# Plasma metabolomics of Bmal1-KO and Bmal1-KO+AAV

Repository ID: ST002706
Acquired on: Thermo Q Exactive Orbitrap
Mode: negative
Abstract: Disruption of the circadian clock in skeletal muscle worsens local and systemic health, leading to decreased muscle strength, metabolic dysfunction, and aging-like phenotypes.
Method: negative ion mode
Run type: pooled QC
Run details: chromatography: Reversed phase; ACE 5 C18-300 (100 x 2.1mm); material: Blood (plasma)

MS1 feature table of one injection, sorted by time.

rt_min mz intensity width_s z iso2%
7.92 172.868 2.6e4 1 - -
7.95 88.987 9.5e4 5 - -
7.95 136.863 3.8e4 53 - -
7.96 292.085 2.1e4 3 - -
7.97 225.009 2.0e4 2 - -
7.97 96.960 4.6e4 47 - -
7.98 88.987 8.4e4 7 - -
8.00 109.040 4.1e4 27 - -
8.06 271.068 3.4e4 3 - -
8.06 203.092 3.8e4 4 1 -
8.07 181.048 6.0e4 8 - -
8.07 130.983 6.0e4 53 - -
8.08 162.839 2.2e4 2 - -
8.08 160.842 2.1e4 2 - -
8.09 88.987 6.0e4 8 - -
8.09 230.955 3.1e4 4 - -
8.09 306.937 2.5e4 2 - -
8.10 256.955 7.1e4 3 - -
8.10 228.960 6.8e4 4 - -
8.10 206.972 6.6e4 81 - -
8.10 143.071 5.7e4 54 - -
8.10 158.082 3.6e4 3 - -
8.10 233.103 1.9e4 3 - -
8.11 122.025 7.1e4 3 - -
8.11 183.066 3.3e4 14 - -
8.11 83.036 3.1e4 41 - -
8.13 245.092 3.6e4 2 1 -
8.14 469.065 3.4e4 3 - -
8.14 426.216 2.0e4 2 - -
8.15 427.221 2.5e4 3 1 -
8.15 137.024 7.6e4 9 - -
8.18 172.096 2.6e4 3 - -
8.19 96.969 8.8e4 22 - -
8.20 245.093 1.3e5 3 1 -
8.21 313.080 2.6e4 2 - -
8.24 394.890 2.1e4 49 - -
8.25 267.125 8.5e4 3 1 -
8.28 239.053 2.1e4 24 - -
8.29 426.189 2.5e4 2 1 -
8.29 127.076 4.2e4 21 - -
8.31 286.088 4.7e4 2 1 -
8.31 283.069 3.9e4 3 - -
8.32 277.038 3.2e4 3 1 -
8.33 203.092 3.2e4 5 - -
8.33 158.082 2.7e4 3 - -
8.34 192.928 2.7e4 52 - -
8.35 238.931 3.4e4 51 - -
8.36 197.082 7.2e4 5 1 -
8.37 295.120 3.7e4 3 1 -
8.37 187.061 2.1e4 4 - -
8.38 183.092 8.2e4 2 1 -
8.38 327.021 6.5e4 2 1 11
8.38 227.082 5.0e4 2 1 -
8.39 294.953 2.3e4 51 - -
8.41 427.221 2.9e4 2 1 -
8.41 426.216 2.8e4 2 - -
8.42 233.006 5.0e4 13 - -
8.42 166.022 4.6e4 16 - -
8.43 213.074 5.0e4 21 1 -
8.44 300.104 3.2e4 2 1 -
8.45 297.085 6.6e4 3 1 -
8.45 277.038 3.0e4 3 - -
8.45 259.028 2.4e4 2 - -
8.45 391.031 1.4e5 3 1 6
8.45 323.044 1.2e5 2 1 -
8.45 413.013 2.9e4 2 - -
8.45 186.113 1.1e5 3 1 -
8.45 213.963 3.2e4 7 - -
8.48 467.066 4.0e4 5 1 -
8.48 200.129 2.8e4 2 - -
8.49 217.054 4.2e4 7 - -
8.51 187.942 4.7e4 54 - -
8.51 362.940 2.2e4 48 1 -
8.52 310.930 4.9e4 52 - -
8.53 96.969 6.9e4 5 - -
8.53 92.006 6.1e4 30 - -
8.53 148.949 2.3e4 52 - -
8.55 247.118 2.6e4 3 1 -
8.55 125.097 6.3e4 12 - -
8.56 316.947 1.2e5 51 - -
8.56 92.006 6.0e4 5 - -
8.56 232.117 4.1e4 3 1 -
8.57 229.098 1.1e5 3 1 -
8.57 168.989 3.1e4 6 - -
8.57 83.036 2.8e4 11 - -
8.57 446.905 2.2e4 49 - -
8.58 514.892 2.3e4 48 - -
8.59 212.979 2.4e4 4 - -
8.60 255.085 4.6e4 13 - -
8.60 199.097 3.8e4 7 - -
8.61 115.076 2.5e4 4 - -
8.62 287.103 7.2e4 2 1 -
8.62 189.077 2.9e4 12 - -
8.63 96.969 7.7e4 10 - -
8.63 215.092 5.2e4 4 - -
8.63 381.002 2.2e4 2 - -
8.64 111.008 1.0e5 3 1 7
8.64 129.976 9.8e4 52 - -
8.64 413.013 8.6e4 3 1 3
8.64 173.009 7.5e4 3 1 -
8.64 217.108 4.0e4 5 1 -
8.64 481.001 2.4e4 3 - -
8.64 185.082 1.3e5 6 1 -
8.64 161.082 3.2e4 10 - -
8.64 253.069 2.2e4 5 - -
8.65 305.096 1.2e5 3 1 -
8.65 162.077 2.3e4 139 - -
8.67 226.966 6.8e4 52 - -
8.67 588.897 2.4e4 46 - -
8.67 520.909 3.4e4 47 1 -
8.68 242.943 1.5e5 52 - -
8.68 384.935 6.1e4 50 - -
8.68 452.922 4.6e4 50 1 -
8.68 306.919 2.7e4 51 - -
8.69 378.918 4.1e4 51 1 -
8.71 197.963 6.9e4 35 - -
8.72 174.001 9.7e4 1 - -
8.72 224.999 6.7e4 1 - -
8.72 146.966 5.6e4 2 - -
8.72 155.071 3.2e4 11 - -
8.72 201.037 3.2e4 1 - -
8.72 119.947 3.0e4 2 - -
8.72 205.014 2.3e4 2 - -
8.72 390.039 1.5e5 4 - -
8.72 232.447 1.2e5 2 - -
8.72 146.024 2.2e4 12 - -
8.73 384.021 1.0e5 3 - -
8.73 160.842 6.3e4 1 - -
8.73 162.839 5.4e4 2 - -
8.73 344.096 4.3e4 3 - -
8.73 452.009 3.4e4 4 - -
8.73 531.117 1.1e5 3 1 -
8.73 292.038 8.0e4 3 - -
8.73 225.985 6.9e4 3 - -
8.73 159.006 6.8e4 2 - -
8.73 503.125 6.6e4 2 - -
8.73 241.961 4.5e4 1 - -
8.73 599.105 4.4e4 1 - -
8.73 764.207 4.4e4 1 - -
8.73 132.030 3.5e4 1 - -
8.73 73.064 2.1e4 1 - -
8.73 71.013 1.7e5 3 - -
8.73 257.934 1.3e5 2 - -
8.73 317.060 6.1e4 2 - -
8.73 231.781 4.8e4 2 - -
8.73 179.991 3.8e4 1 - -
8.74 742.225 1.2e5 2 1 -
8.74 332.007 3.6e4 1 - -
8.74 93.007 3.5e4 54 - -
8.74 399.993 3.5e4 1 - -
8.74 320.057 7.0e4 3 - -
8.74 207.051 6.1e4 141 - -
8.74 241.962 4.8e4 2 - -
8.74 362.040 3.8e4 2 - -
8.74 246.131 3.5e4 2 - -
8.74 380.010 2.9e4 3 - -
8.74 231.712 7.4e4 3 - -
8.74 312.023 6.8e4 4 - -
8.74 525.104 5.8e4 3 - -
8.74 338.026 5.7e4 3 - -
8.74 254.064 4.6e4 3 - -
8.74 549.123 2.7e4 3 - -
8.74 281.066 2.5e4 2 - -
8.74 71.010 2.3e4 2 - -
8.74 291.043 2.0e4 3 - -
8.75 92.006 6.6e4 6 - -
8.75 458.027 5.2e4 4 - -
8.75 294.058 2.8e4 1 - -
8.75 228.960 3.9e4 41 - -
8.75 526.014 2.3e4 2 - -
8.76 174.001 1.0e5 2 - -
8.76 119.947 2.8e4 23 - -
8.76 368.044 2.8e4 1 - -
8.76 161.082 2.0e4 5 - -
8.76 197.963 5.9e4 11 - -
8.76 224.999 5.9e4 4 - -
8.76 146.966 4.5e4 9 - -
8.76 201.037 3.1e4 2 - -
8.76 256.955 2.7e4 37 - -
8.76 169.050 2.4e4 16 - -
8.76 255.085 2.0e4 24 - -
8.77 154.996 3.2e4 84 - -
8.78 142.996 5.0e4 84 - -
8.79 263.050 3.8e4 3 - -
8.80 175.097 7.5e4 10 - -
8.80 203.092 3.4e4 8 1 -
8.80 111.009 2.0e4 6 - -
8.84 201.077 2.0e4 10 - -
8.85 250.145 3.5e4 3 1 -
8.87 96.969 7.4e4 34 - -
8.88 153.019 2.5e4 24 - -
8.89 102.948 4.4e4 4 - -
8.89 180.899 3.7e4 3 - -
8.89 258.915 3.4e4 7 - -
8.89 160.842 3.2e4 3 - -
8.89 162.839 2.8e4 3 - -
8.89 136.910 2.8e4 2 - -
8.89 195.051 2.6e4 3 - -
8.89 170.871 2.5e4 2 - -
8.89 188.933 2.2e4 3 - -
